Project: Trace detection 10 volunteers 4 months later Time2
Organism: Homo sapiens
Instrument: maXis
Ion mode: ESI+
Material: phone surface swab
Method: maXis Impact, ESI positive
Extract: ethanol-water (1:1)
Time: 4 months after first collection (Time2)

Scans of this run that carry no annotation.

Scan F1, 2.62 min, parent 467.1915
strong (>30%): 467.190
medium (5-30%): 434.123 425.845 421.147 415.092 405.181 385.113 363.089 348.131 345.118 337.164 331.042 313.040 307.131 303.043 295.110 293.093 286.022 283.151 282.037 281.150 281.128 280.135 255.048 253.141 251.123 239.142 233.084 227.026 225.105 223.067 219.013 209.108 170.995 143.111 135.114

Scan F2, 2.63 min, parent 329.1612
strong (>30%): 327.177 327.123 310.120 293.089 286.119 284.080 269.134 268.272 257.104 249.111 215.140 215.103 215.067 187.116 187.075 185.093 181.085 174.062 170.075 163.070 156.094 151.078 151.038 149.093 133.962 107.051 97.028
medium (5-30%): 320.106 310.085 308.042 277.149 233.122 219.069 211.993 162.066 108.052

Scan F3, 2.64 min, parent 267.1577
strong (>30%): 267.156 249.111
medium (5-30%): 255.089 251.116 250.117 248.144 237.035 236.080 232.104 231.108 230.089 228.035 218.087 217.080 209.027 207.073 199.056 194.089 193.081 187.073 186.061 181.091 177.001 176.078 174.064 173.054 172.053 171.088 169.079 160.078 159.079 151.036 147.078 131.084 125.071 121.062

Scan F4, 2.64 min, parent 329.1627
strong (>30%): 149.097 107.050
medium (5-30%): 329.159 320.075 295.055 293.236 293.079 292.211 287.053 275.123 271.152 269.140 234.121 233.162 233.116 233.084 215.109 215.075 198.133 193.039 191.103 190.092 188.053 187.072 173.059 169.105 167.034 158.997 151.041 150.069 147.117 137.096 108.054 103.037 97.028 85.030

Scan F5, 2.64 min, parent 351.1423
strong (>30%): 351.144 322.070 293.113
medium (5-30%): 349.164 347.021 339.214 335.966 335.190 335.164 333.163 329.118 327.719 322.097 320.720 310.204 310.089 309.171 309.122 289.167 286.106 278.090 267.028 247.089 247.001 242.152 242.019 221.059 213.110 181.057 179.056 169.048 162.055 142.096 135.082 123.043 97.099

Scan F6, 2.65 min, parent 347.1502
strong (>30%): 345.151 311.125 297.113 295.190 294.208 293.111 282.144 277.129 271.086 264.980 258.150 251.101 250.070 239.047 235.133 231.083 225.085 223.064 221.101 211.127 209.065 198.108 197.123 195.093 194.083 192.134 191.103 183.022 165.093 165.051 158.999 152.038 151.077 151.048 149.098 121.060

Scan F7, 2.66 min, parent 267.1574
strong (>30%): 267.157 249.113
medium (5-30%): 251.119 250.117 249.150 247.136 245.144 234.030 231.141 231.101 224.067 221.145 216.087 210.039 209.117 208.096 207.100 206.100 205.081 204.077 203.069 189.092 188.086 187.077 180.086 175.066 169.075 161.059 159.084 153.127 151.100 142.072 139.115 124.014 123.114 99.040

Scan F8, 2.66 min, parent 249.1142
strong (>30%): 249.114
medium (5-30%): 247.064 241.070 231.121 231.017 227.104 222.129 217.083 213.112 212.129 210.218 209.996 204.080 194.994 193.060 187.089 185.120 163.044 161.092 161.021 160.993 159.079 157.088 157.068 142.999 141.094 137.032 133.109 133.074 131.103 130.061 129.094 125.060 115.040 110.980 105.032

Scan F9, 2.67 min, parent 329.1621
strong (>30%): 327.081 320.096 305.682 293.209 291.181 287.087 287.012 283.145 269.135 268.285 267.097 264.074 253.083 242.118 239.062 233.079 230.071 225.115 215.060 212.115 203.032 200.124 194.042 191.100 190.065 187.110 181.124 173.096 171.998 149.104 147.049 145.051 127.150 107.051 103.053 101.059

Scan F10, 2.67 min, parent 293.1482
strong (>30%): 285.353 285.137 277.155 276.156 275.136 275.079 274.185 259.210 259.123 257.153 253.116 251.192 249.164 248.132 248.041 239.099 238.057 237.085 235.091 233.084 230.056 227.056 224.073 204.982 184.090 177.131 166.094 153.048 149.088 147.088 133.063 127.078 99.082 99.048 95.084 87.042

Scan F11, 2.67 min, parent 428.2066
strong (>30%): 428.206 184.072
medium (5-30%): 426.233 408.199 396.655 389.158 387.123 385.137 369.294 365.186 357.217 313.033 289.124 277.116 274.070 271.096 255.124 253.135 251.126 247.136 245.138 241.102 239.118 233.122 227.137 216.139 210.111 201.084 193.089 181.089 172.123 156.993 154.126 143.030 133.051 104.109

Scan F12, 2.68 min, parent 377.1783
strong (>30%): 377.176 375.155 366.671 359.157 346.166 334.189 329.111 311.022 305.087 295.185 281.079 263.121 262.879 258.064 250.087 237.134 233.175 232.071 231.123 227.194 216.069 207.101 202.100 194.058 181.062 178.022 177.065 172.113 160.113 156.022 151.041 149.060 132.096 130.061 123.083 101.065

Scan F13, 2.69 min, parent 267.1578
strong (>30%): 267.160 249.113
medium (5-30%): 265.123 250.114 248.847 238.112 237.114 234.097 231.127 231.106 217.086 208.114 207.101 206.034 203.069 191.092 191.035 190.100 189.094 188.081 188.051 187.075 185.134 181.169 180.954 172.053 171.125 170.076 159.081 157.071 151.072 145.062 143.087 133.102 128.065 123.078

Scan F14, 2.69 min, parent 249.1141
strong (>30%): 249.115 231.127 227.108 213.114 187.075 157.086 149.100
medium (5-30%): 241.076 236.078 220.084 215.134 209.059 204.074 201.089 189.097 189.045 188.086 177.131 177.094 175.096 173.065 171.079 171.047 167.107 161.097 159.085 158.997 157.064 152.060 141.066 139.115 131.094 129.067 112.086 108.087 95.085

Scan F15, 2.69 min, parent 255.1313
strong (>30%): 255.133 195.100 111.080
medium (5-30%): 248.223 247.080 239.099 237.109 235.042 227.116 219.202 215.055 211.145 209.120 209.045 201.114 196.110 195.141 193.015 191.043 188.073 186.034 183.100 183.073 179.027 177.035 176.113 159.012 157.103 155.096 152.075 151.154 149.134 127.112 117.071 107.084 85.065

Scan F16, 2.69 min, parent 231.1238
strong (>30%): 231.121 213.112 201.051 177.118 157.085
medium (5-30%): 226.088 215.126 214.152 214.111 213.157 213.135 212.008 209.074 204.942 194.095 187.108 185.042 184.174 184.120 180.982 177.094 175.103 174.164 168.116 167.000 166.158 153.098 139.111 125.058 123.078 121.095 121.062 113.097 111.082 98.054 97.995

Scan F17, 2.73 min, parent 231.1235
strong (>30%): 231.122 213.115
medium (5-30%): 223.090 222.135 221.068 215.120 214.091 210.102 210.068 209.025 208.789 201.080 195.114 194.100 189.076 184.174 175.102 173.171 166.165 162.018 160.038 157.086 154.997 153.046 149.132 147.117 143.995 141.087 138.103 123.078 121.066 105.065 105.043 101.117 95.086 83.093

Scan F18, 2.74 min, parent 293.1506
strong (>30%): 293.150
medium (5-30%): 291.195 275.145 274.020 272.067 271.132 266.073 257.138 253.069 253.021 251.097 249.182 240.125 239.164 235.070 231.056 220.985 219.075 207.122 194.097 192.959 181.089 174.080 171.099 170.995 163.060 149.057 145.015 142.977 135.100 129.975 125.036 123.053 109.064 99.080 95.056

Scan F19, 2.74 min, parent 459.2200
strong (>30%): 241.104
medium (5-30%): 457.170 415.267 394.137 372.690 371.155 371.124 369.106 312.991 305.087 292.082 287.110 283.120 271.108 265.152 257.134 255.058 243.058 242.107 239.096 239.056 227.125 223.082 222.150 220.078 217.080 204.074 188.097 187.154 149.066 137.060 133.086 125.033 123.109 121.097 89.063

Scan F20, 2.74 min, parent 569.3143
strong (>30%): 569.317
medium (5-30%): 551.193 486.095 453.658 365.137 364.172 353.194 353.156 352.258 337.109 335.152 331.104 323.146 319.120 306.121 253.091 247.099 241.113 227.008 219.098 213.038 181.049 170.077
weak (<5%): 567.346 539.865 447.667 415.139 411.072 396.162 340.127 320.101 311.191 299.162 267.157 255.080 227.131

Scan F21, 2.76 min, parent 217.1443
strong (>30%): 217.145 129.054
medium (5-30%): 208.088 205.090 204.081 203.963 198.907 196.110 196.083 195.076 191.029 189.090 188.070 187.075 181.130 175.069 173.081 171.107 164.048 163.045 159.002 158.914 158.085 155.069 154.035 150.103 144.057 137.058 134.038 131.111 129.080 125.098 107.088 107.028 101.061 97.102

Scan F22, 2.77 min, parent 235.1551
strong (>30%): 217.144 143.107 125.098
medium (5-30%): 223.094 219.103 218.184 218.151 218.121 217.059 215.041 210.998 205.121 205.096 204.079 201.145 197.056 190.969 189.092 186.069 174.069 173.117 173.083 168.082 165.046 163.068 162.860 147.069 145.017 133.063 129.089 129.071 115.047 109.029 107.086 97.097 83.085

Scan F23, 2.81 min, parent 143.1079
strong (>30%): 143.105 125.095 97.100
medium (5-30%): 140.947 140.060 140.013 126.102 125.984 125.127 114.970 107.978 107.084 98.110 97.954 84.962 83.085 81.066
weak (<5%): 96.089

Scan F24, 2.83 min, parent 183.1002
strong (>30%): 183.099 141.961
medium (5-30%): 179.048 177.974 172.095 171.060 167.111 165.095 161.968 161.056 160.983 159.978 159.952 159.055 155.072 147.080 146.047 143.099 143.072 142.065 141.101 138.967 137.048 136.080 127.973 127.044 126.972 125.062 123.085 116.974 114.957 113.965 112.039 97.969 95.049 87.035

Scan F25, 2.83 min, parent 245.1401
strong (>30%): 245.137 209.152 174.082 173.083 169.026 155.068 139.113 124.999
medium (5-30%): 232.092 227.159 227.128 227.068 226.993 224.085 205.104 202.074 194.056 190.996 188.116 176.041 175.060 169.046 145.101 141.087 135.082 127.109 125.096 117.088 112.989 111.039 109.903 109.103 108.011 107.088 98.983 95.050

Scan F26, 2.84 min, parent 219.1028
strong (>30%): 219.102 189.093 174.066 141.068 137.061
medium (5-30%): 215.943 209.039 207.076 202.114 202.085 202.040 201.107 201.087 200.093 195.039 189.119 187.980 187.075 186.050 185.115 185.047 183.100 175.074 170.072 163.058 159.082 157.058 146.119 145.105 144.112 132.907 132.002 123.888 112.050 108.089 95.083

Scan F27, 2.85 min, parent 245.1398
strong (>30%): 245.136 169.025 155.068 124.999
medium (5-30%): 241.094 236.105 228.164 227.092 224.076 223.085 210.159 209.166 208.145 208.099 206.083 195.055 193.119 190.040 185.080 174.082 173.080 170.992 170.033 166.101 163.048 155.101 143.113 142.984 130.054 127.091 127.006 125.058 123.116 123.083 101.065 99.043

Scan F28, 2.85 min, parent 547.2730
strong (>30%): 285.132 133.086
medium (5-30%): 545.207 527.516 527.012 524.221 510.919 459.266 416.123 397.248 393.209 391.927 365.050 359.243 327.208 309.185 307.107 299.155 287.138 286.132 285.185 285.181 284.149 283.150 265.162 240.137 238.051 219.134 215.050 207.101 178.126 177.113 175.096 131.073 115.959 89.061

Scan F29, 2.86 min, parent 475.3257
strong (>30%): 475.324
medium (5-30%): 473.246 473.120 443.183 433.092 432.214 431.271 429.294 416.145 415.088 409.080 401.058 387.217 365.140 350.139 344.044 323.102 315.156 309.126 305.160 267.158 264.087 263.130 247.092 247.052 231.068 230.119 226.109 221.142 219.058 216.128 215.108 181.063 141.096 122.045 103.077

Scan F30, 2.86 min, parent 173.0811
strong (>30%): 173.081 163.063 162.058 154.062 132.002
medium (5-30%): 168.023 156.109 154.088 153.961 150.013 127.076 115.077 113.941 112.090 111.041 110.012 97.991
weak (<5%): 154.146 96.027
